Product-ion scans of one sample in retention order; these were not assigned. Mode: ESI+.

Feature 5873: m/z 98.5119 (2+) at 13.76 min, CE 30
56.9428 55
57.9354 96
68.0448 33
68.0488 49
72.9376 100
79.0546 55
81.0701 77
85.6334 13
87.0042 29
90.9477 42
90.9535 11
92.3414 13
113.9636 32
116.9717 15
126.7711 12
131.9740 14

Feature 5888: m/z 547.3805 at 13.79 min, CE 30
60.9319 1
547.3808 100

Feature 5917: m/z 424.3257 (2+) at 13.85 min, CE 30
59.0497 36
71.0860 99
77.0600 8
83.0857 4
85.1013 100
87.0441 27
89.0597 15
99.1167 16
103.0388 55
103.0753 10
107.0702 5
117.0909 7
133.0857 7
141.1636 27
163.0963 40
175.1328 4
191.0911 22
209.1019 45
249.1331 7
267.1435 40
407.2998 36
424.3260 9

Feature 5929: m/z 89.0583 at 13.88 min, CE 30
55.9350 7
72.9375 31
74.9979 6
77.9991 8
86.0065 6
87.0041 100

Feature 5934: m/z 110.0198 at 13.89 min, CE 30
55.1342 18
59.0609 18
68.0013 100
68.0053 31
81.1972 18
97.4242 65

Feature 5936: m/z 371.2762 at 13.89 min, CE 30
371.1785 1
371.1989 1
371.2765 100
371.3747 1

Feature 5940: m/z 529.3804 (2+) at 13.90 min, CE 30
80.0545 9
85.1013 64
87.0441 60
89.0597 100
90.0629 5
99.1167 9
101.0596 9
102.0673 11
103.0753 7
117.0909 18
124.0805 6
133.0858 65
141.1636 15
146.0938 6
177.1120 24
199.1242 6
221.1385 7
228.1456 5
229.6516 6
243.1524 5
265.1641 5
306.7384 8
413.2580 5
442.2746 5
450.7915 10
825.5017 6
842.5311 36
843.5332 13

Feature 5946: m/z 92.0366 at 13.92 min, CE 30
52.0188 85
57.3780 21
59.9308 40
89.0021 100

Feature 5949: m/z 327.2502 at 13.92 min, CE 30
98.9841 2
327.2506 100

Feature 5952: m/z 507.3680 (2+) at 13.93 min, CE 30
71.0860 51
73.0288 17
73.0653 5
80.0547 15
85.1013 71
87.0441 37
89.0597 100
99.1166 9
102.0675 14
103.0753 9
117.0908 8
124.0805 10
133.0858 53
141.1635 15
146.0933 5
177.1120 26
221.1381 10
228.1465 8
229.6521 6
391.2428 10
399.7573 6
420.2650 7
427.2809 6
428.7788 6
507.3658 15
781.4825 7
798.5051 32
799.5090 13

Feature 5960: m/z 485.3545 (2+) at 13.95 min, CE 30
71.0859 61
73.0288 17
80.0546 13
85.1012 73
87.0441 26
89.0597 100
99.1167 8
102.0674 15
103.0752 7
117.0909 6
124.0804 10
133.0857 62
141.1635 14
155.0988 7
177.1120 25
199.1251 7
221.1382 10
228.1460 11
243.1515 7
306.7372 7
369.2295 13
377.7427 6
398.2504 13
406.7634 9
407.2667 5
737.4532 9
754.4784 34
755.4797 13

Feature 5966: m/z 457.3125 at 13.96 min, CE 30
50.9242 1
57.0704 1
71.0859 1
85.0285 2
85.1013 1
193.0491 1
440.3539 1
457.3130 100

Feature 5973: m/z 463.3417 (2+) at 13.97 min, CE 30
71.0860 69
73.0288 20
73.0652 6
80.0546 14
85.1013 72
87.0441 25
89.0597 100
99.1167 9
102.0674 16
103.0752 8
124.0805 10
133.0858 57
141.1636 11
146.0938 7
155.0989 6
177.1119 22
206.1330 8
221.1384 11
228.1463 10
250.1592 11
265.1639 5
347.2171 16
376.2379 18
376.7391 5
384.7502 8
693.4265 9
710.4527 27
711.4551 9

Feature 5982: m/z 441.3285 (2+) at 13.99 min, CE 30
71.0860 68
73.0288 23
80.0547 18
85.1013 70
87.0441 22
89.0597 100
99.1167 9
102.0674 15
103.0752 6
124.0805 10
133.0858 51
141.1635 9
146.0937 6
155.0990 6
177.1120 23
199.1250 7
206.1329 7
221.1383 8
228.1464 16
243.1512 6
325.2038 18
354.2245 28
354.7263 8
362.7380 7
649.4006 10
666.4265 23
667.4297 8
724.4682 6

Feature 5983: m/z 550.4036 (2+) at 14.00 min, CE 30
87.0441 13
89.0597 24
97.4241 4
99.0805 8
101.0596 14
115.0752 18
117.0909 100
118.0945 5
133.0855 12
157.1225 5
175.1327 42
177.1122 7
233.1749 20
253.1642 5
291.2155 6
676.4803 5
734.5267 10
792.5664 15
793.5726 7
850.6074 11
851.6091 5
908.6497 8

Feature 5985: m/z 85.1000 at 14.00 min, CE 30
69.0344 100
72.3604 79
78.6607 95
81.3499 87

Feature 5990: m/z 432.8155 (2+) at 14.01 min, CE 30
67.7903 8
71.0860 59
73.0288 18
80.0546 16
85.1013 67
87.0441 28
89.0597 100
99.1166 7
102.0674 16
103.0749 7
115.0751 24
117.0908 14
124.0807 9
133.0857 63
141.1636 7
155.0987 7
175.1326 6
177.1119 28
199.1253 10
206.1326 7
221.1381 9
228.1465 14
243.1516 8
250.1584 7
325.2039 11
354.2242 7
649.3976 6
666.4267 13

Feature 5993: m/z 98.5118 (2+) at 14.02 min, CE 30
50.6912 17
56.9428 60
57.9355 100
59.8696 17
63.6545 16
68.4388 81
72.9377 77
79.0546 31
81.0702 79
90.9475 44
113.9634 17
152.0473 18
153.1113 16
187.2470 18

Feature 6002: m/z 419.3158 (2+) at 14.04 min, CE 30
59.0497 20
71.0860 69
73.0288 16
73.0652 5
80.0547 16
85.1013 65
87.0441 22
89.0597 100
99.1168 7
102.0675 17
103.0753 5
124.0806 10
133.0858 58
141.1635 6
155.0990 5
177.1121 21
199.1248 5
206.1334 9
221.1384 10
228.1458 5
250.1592 9
303.1908 13
332.2116 27
332.7138 8
605.3736 8
622.4011 15
623.4028 5
680.4455 7

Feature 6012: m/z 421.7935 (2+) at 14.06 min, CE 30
59.0497 21
67.9086 7
67.9125 24
69.0705 7
71.0860 100
72.0893 7
85.1013 99
86.1045 7
89.0598 27
97.1014 6
97.4234 12
99.1169 15
103.0389 26
103.0751 6
133.0857 19
141.1635 25
173.0972 7
177.1116 10
188.1024 7
205.1074 6
217.1240 9
232.1294 9
261.1494 7
287.2013 8
343.2035 9
627.3563 59
628.3584 17
685.3960 23

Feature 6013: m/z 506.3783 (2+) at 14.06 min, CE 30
71.0861 5
85.1012 6
87.0441 15
89.0598 23
99.0803 12
101.0596 8
101.0960 6
108.0857 4
115.0752 17
117.0909 100
118.0946 6
133.0857 8
147.1016 5
157.1225 6
175.1327 45
204.1542 5
233.1747 26
262.1949 5
291.2159 10
349.2587 6
407.3020 5
489.3535 6
646.4744 6
704.5133 13
762.5562 11
820.5932 8

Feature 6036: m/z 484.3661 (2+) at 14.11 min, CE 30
68.1741 10
71.0860 18
85.1014 19
87.0442 14
89.0597 26
99.0804 7
101.0598 12
101.0960 6
103.0755 7
108.0857 6
115.0754 12
117.0909 100
118.0943 6
133.0857 17
175.1326 50
177.1119 6
204.1543 7
233.1752 30
291.2176 12
313.2736 8
321.2757 16
349.2580 8
407.2998 7
467.3454 16
467.8414 8
660.4880 5
696.4375 7
718.5312 7

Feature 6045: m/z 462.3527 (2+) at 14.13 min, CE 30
71.0860 12
85.1014 11
87.0441 18
89.0597 16
99.0805 7
101.0598 6
101.0961 5
108.0858 8
115.0754 16
117.0910 100
118.0943 8
133.0860 8
165.0914 11
175.1329 46
177.1120 5
204.1537 8
233.1750 22
262.1957 6
291.2166 8
407.3011 4
444.3603 5
445.3266 9
674.5071 4

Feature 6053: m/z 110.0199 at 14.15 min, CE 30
69.0623 100
74.7206 100

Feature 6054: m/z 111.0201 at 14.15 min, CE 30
67.7877 100
67.7918 33
70.8648 13
97.4274 49

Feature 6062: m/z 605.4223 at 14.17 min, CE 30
59.0497 1
605.4230 100

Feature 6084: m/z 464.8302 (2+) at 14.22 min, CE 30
71.0859 17
81.0313 45
81.0701 10
85.1011 14
89.0597 11
99.0804 10
115.0755 13
117.0909 100
157.1028 17
175.1328 35
186.1237 62
186.6247 14
215.1449 29
233.1747 23
244.1656 20
273.1890 14
291.2169 10
313.1992 11
389.2516 20
447.2927 14
505.3358 14
563.3766 20
621.4199 44
622.4234 13
679.4609 51
680.4607 18
737.5018 35
738.4995 13

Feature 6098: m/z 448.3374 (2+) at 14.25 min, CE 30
67.9780 11
71.0860 71
73.0289 19
73.0653 8
80.0547 11
85.1013 70
87.0441 23
89.0597 100
97.4250 9
99.1167 8
102.0677 11
103.0754 6
117.0910 11
124.0805 10
133.0858 59
141.1637 11
177.1120 24
206.1333 11
221.1382 8
250.1592 10
276.2105 7
284.7252 10
332.2134 9
361.2335 14
361.7349 6
663.4167 7
680.4429 18
681.4461 7

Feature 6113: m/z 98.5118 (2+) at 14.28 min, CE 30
52.2483 16
56.9429 52
57.9354 100
65.1347 19
70.0656 21
72.9378 88
79.0546 35
81.0702 81
86.3982 16
87.3827 17
90.9474 40
113.9640 23
119.2238 18
163.9686 20
167.3984 15
193.0943 16

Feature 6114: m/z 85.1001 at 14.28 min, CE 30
52.4738 10
55.6457 11
58.2571 9
64.1531 10
67.7860 100

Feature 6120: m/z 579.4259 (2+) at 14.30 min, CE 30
87.0442 11
89.0598 19
97.4267 6
99.0803 8
101.0596 13
101.0961 5
115.0753 19
117.0910 100
133.0858 10
157.1224 5
175.1329 45
177.1119 4
195.1228 5
233.1750 24
253.1641 5
291.2171 5
349.2577 6
407.3015 6
570.9115 5
579.4201 9
734.5250 7
792.5681 12
793.5671 5
850.6088 13
851.6069 4
908.6550 11
909.6464 4
966.6856 5

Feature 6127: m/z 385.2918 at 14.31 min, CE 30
385.1885 1
385.2921 100
385.3745 1
385.3955 1

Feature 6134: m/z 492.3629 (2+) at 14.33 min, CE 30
69.0704 5
71.0860 76
73.0289 11
73.0652 4
80.0547 6
83.0857 4
85.1013 89
86.1047 5
87.0442 29
89.0598 100
99.1168 11
101.0597 15
102.0676 6
103.0752 5
117.0910 14
124.0805 6
131.0699 5
133.0859 57
141.1638 17
177.1120 19
221.1389 5
228.1456 4
405.2569 5
693.4268 11
710.4537 32
711.4560 9
768.4947 18
769.5009 6

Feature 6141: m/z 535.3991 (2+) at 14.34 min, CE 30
85.1014 6
87.0441 13
89.0598 14
99.0805 10
101.0596 18
101.0963 7
115.0754 18
117.0910 100
118.0942 5
157.1225 5
175.1329 47
233.1753 27
291.2173 8
349.2569 6
407.2992 5
535.3925 9
704.5140 6
762.5511 10
820.5981 11
821.5980 5
878.6354 7

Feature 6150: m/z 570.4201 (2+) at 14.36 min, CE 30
85.1014 43
87.0441 4
89.0598 28
99.1168 4
101.0595 2
103.0753 3
117.0910 4
133.0859 21
141.1637 7
175.1333 2
177.1122 7
205.1073 5
221.1379 2
249.1332 3
327.2016 11
355.1966 8
413.2362 2
553.4366 2
570.4207 100

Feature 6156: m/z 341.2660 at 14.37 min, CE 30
341.1804 1
341.2663 100
341.3549 1

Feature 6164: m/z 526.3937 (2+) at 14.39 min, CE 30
73.0289 46
83.0858 2
85.1013 56
87.0442 3
89.0598 35
99.1169 6
103.0754 3
117.0909 3
133.0858 22
141.1637 10
177.1121 9
205.1072 10
283.1752 18
293.1599 3
311.1700 10
341.2173 4
369.2115 5
481.3735 5
526.3943 100

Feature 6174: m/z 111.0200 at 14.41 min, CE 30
68.0768 100
79.0995 12
93.0531 14
97.4263 45

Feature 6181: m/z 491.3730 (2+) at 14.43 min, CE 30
68.2271 6
71.0861 7
81.0702 6
85.1014 7
87.0442 21
89.0596 7
99.0804 12
101.0595 11
101.0961 7
108.0858 7
115.0753 13
117.0909 100
118.0944 5
157.1223 7
165.0912 9
166.0950 7
175.1328 54
204.1541 10
233.1749 37
262.1957 6
291.2159 11
349.2595 6
407.3006 6
473.3623 8
474.3471 7
474.8494 5
491.3722 7
732.5413 5

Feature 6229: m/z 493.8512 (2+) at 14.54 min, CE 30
71.0859 13
81.0313 42
81.0703 10
85.1015 12
99.0805 11
101.0595 12
115.0751 23
117.0910 100
157.1032 14
175.1329 41
186.1238 46
215.1449 21
233.1752 18
244.1659 21
313.1988 10
331.2100 10
389.2505 22
447.2928 23
505.3346 13
563.3737 15
621.4175 24
622.4194 11
679.4603 52
680.4673 19
737.5009 63
738.5034 20
795.5427 35
796.5479 18

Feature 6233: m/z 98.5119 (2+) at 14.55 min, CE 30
57.9353 100
61.1378 33
64.8188 32
70.0657 35
70.7456 32
72.9375 47
79.0546 46
81.0702 61
90.9475 43
135.5321 32
150.3183 37
166.0267 33
195.5528 31

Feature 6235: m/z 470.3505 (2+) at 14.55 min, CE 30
67.9385 9
67.9425 13
71.0860 73
72.0894 5
73.0289 5
73.0653 6
83.0856 5
85.1014 80
87.0442 17
89.0598 100
97.4246 11
99.1170 8
102.0674 5
115.0756 5
117.0909 24
133.0859 61
141.1634 15
175.1328 7
177.1120 19
199.1257 5
221.1378 5
591.3605 22
608.3875 15
609.3807 5
649.4058 6
666.4283 25
667.4236 8
724.4688 11

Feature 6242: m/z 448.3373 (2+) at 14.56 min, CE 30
69.0704 6
71.0860 70
83.0858 7
85.1013 86
86.1045 5
87.0442 15
89.0597 100
97.4250 15
99.1167 12
101.0597 4
117.0908 18
133.0858 59
141.1634 14
177.1120 15
221.1372 4
547.3325 19
564.3596 23
605.3741 10
622.4015 23
623.4009 11
680.4404 9

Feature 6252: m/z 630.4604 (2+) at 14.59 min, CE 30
87.0441 29
89.0598 28
97.4240 7
99.0801 9
100.1121 11
101.0596 22
101.0960 6
110.0362 5
115.0753 29
117.0909 100
118.0942 5
119.0854 8
131.0699 5
133.0856 23
149.0235 5
157.1225 6
175.1328 46
177.1121 8
193.0490 7
233.1750 22
239.1480 8
291.2159 9
630.4631 21
778.5484 6
836.5930 11
894.6371 13
952.6731 19
1010.7188 13

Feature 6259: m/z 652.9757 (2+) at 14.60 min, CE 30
97.0647 7
97.4258 8
99.0804 12
101.0597 19
101.0962 11
110.0361 16
115.0753 39
117.0909 100
118.0942 8
131.0703 5
133.0858 28
149.0234 5
157.1225 12
175.1327 44
176.1361 5
177.1124 12
193.0498 12
233.1750 23
237.0755 8
283.1752 9
291.2172 9
652.9734 7
822.5733 6
880.6157 8
938.6582 9
939.6594 7
996.7090 11
997.6985 6

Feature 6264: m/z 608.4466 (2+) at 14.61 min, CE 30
87.0442 26
89.0598 25
97.0646 5
97.4210 5
97.4274 6
99.0804 8
101.0597 23
101.0963 6
108.0856 5
115.0754 27
117.0910 100
118.0946 5
133.0858 18
157.1227 5
175.1328 49
177.1121 8
193.0494 4
233.1747 25
291.2160 6
349.2596 6
407.2978 6
599.9276 4
792.5651 5
850.6161 10
908.6500 12
909.6463 4
966.6934 10
1024.7354 4

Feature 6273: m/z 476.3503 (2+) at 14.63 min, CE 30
71.0860 25
73.0287 4
83.0858 5
85.1012 29
87.0441 100
89.0597 31
97.0643 4
99.0801 9
101.0960 5
115.0752 21
117.0909 85
133.0858 21
157.1222 4
175.1326 36
176.1355 4
177.1121 7
203.1281 5
221.1381 6
233.1745 22
279.1791 5
291.2161 6
291.7317 4
644.4530 5
702.4984 13
760.5399 10
761.5330 5

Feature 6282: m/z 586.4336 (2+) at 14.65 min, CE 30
87.0441 23
89.0596 19
97.0648 5
97.4272 5
99.0802 10
101.0596 19
101.0961 7
108.0857 4
115.0753 24
117.0909 100
133.0858 17
151.0963 5
157.1220 5
175.1328 43
176.1354 5
233.1752 26
291.2159 8
407.3000 5
569.4105 5
690.4956 4
748.5392 6
806.5820 7
864.6203 8
922.6564 8

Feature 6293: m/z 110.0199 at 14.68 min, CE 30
58.9932 24
62.1727 24
68.0118 100
68.0158 77
71.4302 34
97.4242 96

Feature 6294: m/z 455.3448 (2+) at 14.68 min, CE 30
67.8290 39
71.0860 74
73.0289 10
83.0858 7
85.1013 77
87.0442 24
89.0597 100
97.4219 10
97.4284 10
99.1168 8
101.0596 8
103.0747 5
117.0910 15
125.1883 5
133.0857 55
141.1635 14
165.0911 6
177.1124 14
221.1393 7
276.5010 5
291.7313 6
368.2431 5
455.3383 6
619.3956 9
636.4150 16
694.4588 6
772.0720 6
776.8868 5

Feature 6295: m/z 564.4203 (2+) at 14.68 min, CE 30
87.0442 20
89.0598 17
97.4221 4
99.0805 13
100.1120 7
101.0598 21
101.0960 7
108.0860 4
115.0753 24
117.0910 100
118.0942 5
133.0856 7
157.1224 7
175.1329 51
233.1748 25
234.1771 4
291.2166 10
349.2583 5
407.2984 6
555.9104 4
762.5495 7
820.5984 11
878.6346 9
936.6754 5

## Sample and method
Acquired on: Thermo Scientific Q Exactive Plus
